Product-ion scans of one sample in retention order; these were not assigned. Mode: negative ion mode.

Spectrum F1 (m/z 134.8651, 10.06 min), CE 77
44.442 32 / 49.214 35
51.848 41 / 78.560 36
134.866 1000

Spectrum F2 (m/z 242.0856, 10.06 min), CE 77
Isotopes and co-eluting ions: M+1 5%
55.701 230 / 63.256 298
120.823 234 / 129.709 256
160.083 1000

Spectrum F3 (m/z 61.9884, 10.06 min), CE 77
45.994 66 / 61.988 1000

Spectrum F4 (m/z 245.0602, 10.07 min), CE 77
50.015 78 / 61.988 490
98.063 101 / 103.978 75
160.082 1000 / 164.072 91
234.791 76 / 239.107 87

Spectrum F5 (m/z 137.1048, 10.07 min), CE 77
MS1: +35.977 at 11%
41.355 105 / 45.618 109
57.777 103 / 85.167 104
101.751 101 / 137.105 1000

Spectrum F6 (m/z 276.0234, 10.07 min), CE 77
74.952 389 / 94.867 392
105.908 436 / 168.993 943
171.010 1000 / 185.026 554
226.992 421 / 231.029 437

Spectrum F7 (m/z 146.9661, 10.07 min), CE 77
45.994 37 / 61.988 1000

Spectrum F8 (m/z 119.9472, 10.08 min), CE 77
42.924 66 / 61.988 1000
85.076 78 / 119.947 89

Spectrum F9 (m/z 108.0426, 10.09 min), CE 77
52.735 31 / 77.029 1000
108.043 631

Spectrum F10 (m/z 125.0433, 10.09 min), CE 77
48.534 126 / 48.619 150
59.014 1000 / 83.788 98
84.059 101 / 118.270 105

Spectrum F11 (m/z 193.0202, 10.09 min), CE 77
61.988 1000 / 74.053 48
108.043 134 / 187.896 40

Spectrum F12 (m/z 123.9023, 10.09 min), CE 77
70.228 92 / 72.806 92
123.902 1000

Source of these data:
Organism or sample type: Escherichia coli
MS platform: Thermo Orbitrap Exploris 240
Preparation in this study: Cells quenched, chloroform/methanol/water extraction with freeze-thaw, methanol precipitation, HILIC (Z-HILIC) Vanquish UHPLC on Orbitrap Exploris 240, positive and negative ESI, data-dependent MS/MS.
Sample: dose: 4x MIC; time: 0 h; material: bacterial cell pellet; strain: clinical isolate
Project: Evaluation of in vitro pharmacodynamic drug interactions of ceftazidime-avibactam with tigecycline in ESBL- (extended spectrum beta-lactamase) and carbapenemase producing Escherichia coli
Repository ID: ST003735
